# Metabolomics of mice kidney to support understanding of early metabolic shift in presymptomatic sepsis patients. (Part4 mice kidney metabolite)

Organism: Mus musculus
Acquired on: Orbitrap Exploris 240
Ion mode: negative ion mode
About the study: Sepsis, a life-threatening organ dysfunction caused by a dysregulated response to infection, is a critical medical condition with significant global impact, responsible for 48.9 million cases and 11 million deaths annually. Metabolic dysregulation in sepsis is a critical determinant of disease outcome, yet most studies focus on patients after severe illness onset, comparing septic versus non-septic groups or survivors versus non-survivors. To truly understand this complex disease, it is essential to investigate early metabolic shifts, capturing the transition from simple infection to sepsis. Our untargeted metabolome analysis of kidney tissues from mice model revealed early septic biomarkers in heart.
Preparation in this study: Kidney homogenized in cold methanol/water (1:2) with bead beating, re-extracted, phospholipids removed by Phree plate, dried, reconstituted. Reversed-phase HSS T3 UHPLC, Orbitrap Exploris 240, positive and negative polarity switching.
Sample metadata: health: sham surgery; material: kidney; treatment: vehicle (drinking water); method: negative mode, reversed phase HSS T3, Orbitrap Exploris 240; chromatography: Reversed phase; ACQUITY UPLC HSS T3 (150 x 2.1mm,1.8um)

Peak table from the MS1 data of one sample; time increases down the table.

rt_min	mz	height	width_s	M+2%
7.23	635.341	1.9e5	3	-
7.23	774.420	1.9e5	3	-
7.23	895.978	1.6e5	3	-
7.23	507.283	9.0e4	4	-
7.23	918.981	8.1e4	3	-
7.23	671.318	8.1e4	3	-
7.23	375.166	7.4e4	5	-
7.23	871.440	7.4e4	3	-
7.24	406.198	5.5e5	3	-
7.24	89.024	4.9e5	5	-
7.24	211.098	3.3e5	5	-
7.24	597.325	1.4e5	3	-
7.24	255.066	1.0e5	3	-
7.24	183.005	1.0e5	3	-
7.24	167.108	9.9e4	4	-
7.24	913.453	8.4e4	3	-
7.25	185.082	2.1e5	4	-
7.25	925.459	1.9e5	3	-
7.25	684.395	1.6e5	3	-
7.25	249.032	1.5e5	3	-
7.25	390.159	1.2e5	3	-
7.25	927.458	8.8e4	3	-
7.25	67.935	8.4e4	2	-
7.25	952.478	7.7e4	3	-
7.25	477.272	6.1e4	3	-
7.26	889.416	1.0e5	3	-
7.26	789.655	8.4e4	3	-
7.26	243.124	8.3e4	7	-
7.26	725.407	8.3e4	3	-
7.26	359.124	7.0e4	3	-
7.26	674.410	6.5e4	3	-
7.26	647.391	6.2e4	3	-
7.26	789.403	6.1e4	3	-
7.27	925.989	1.4e5	3	-
7.27	309.963	1.1e5	3	-
7.27	874.446	6.8e4	3	-
7.27	299.096	6.7e4	3	-
7.27	68.047	6.4e4	3	-
7.28	803.916	4.2e5	3	-
7.28	459.283	2.4e5	3	-
7.28	125.097	1.9e5	3	-
7.28	413.277	1.1e5	3	-
7.28	527.270	1.1e5	3	-
7.28	449.254	1.0e5	3	-
7.28	209.080	9.1e4	3	-
7.28	795.971	8.3e4	3	-
7.28	476.273	6.2e4	3	-
7.29	503.309	4.6e5	3	-
7.29	457.303	3.1e5	3	-
7.29	241.039	2.4e5	3	-
7.29	571.296	2.0e5	3	-
7.29	493.280	1.8e5	3	39
7.29	844.384	1.3e5	3	-
7.29	520.299	9.9e4	3	-
7.29	224.027	7.7e4	3	-
7.29	225.025	7.7e4	3	-
7.30	186.114	2.9e5	3	-
7.30	510.330	1.7e5	3	-
7.32	816.413	3.9e5	3	-
7.32	255.070	6.0e4	3	-
7.33	503.251	3.7e5	3	-
7.33	487.314	1.7e5	3	-
7.33	525.272	1.1e5	2	-
7.33	441.308	9.7e4	3	-
7.33	271.166	7.6e4	3	-
7.33	555.302	7.0e4	3	-
7.33	477.286	6.8e4	3	-
7.34	402.261	4.2e5	3	-
7.34	356.255	3.9e5	3	-
7.34	717.394	2.5e5	3	-
7.34	392.232	1.2e5	3	-
7.34	470.249	6.0e4	3	-
7.35	734.410	1.5e5	3	-
7.35	759.877	1.1e5	3	-
7.35	145.087	7.0e4	3	-
7.36	214.145	2.7e5	3	-
7.36	303.145	8.3e4	3	-
7.37	834.441	5.0e5	3	14
7.37	824.412	2.1e5	3	37
7.37	851.431	1.2e5	3	-
7.37	902.428	1.2e5	3	-
7.37	788.434	8.2e4	3	-
7.37	271.061	7.6e4	3	-
7.38	253.192	4.4e5	3	-
7.38	361.209	4.1e5	3	-
7.38	236.096	4.1e5	3	-
7.38	334.190	3.8e5	3	32
7.38	253.051	1.3e5	3	-
7.38	297.113	7.5e4	3	-
7.39	199.098	2.0e5	3	-
7.39	371.255	9.7e4	4	-
7.39	255.062	8.9e4	3	-
7.39	428.112	6.6e4	3	-
7.40	89.024	4.9e5	5	-
7.40	757.381	4.0e5	3	-
7.40	74.605	3.9e5	2	-
7.40	241.039	1.9e5	3	-
7.40	69.605	1.8e5	3	-
7.40	73.490	1.7e5	3	-
7.40	82.159	1.4e5	3	-
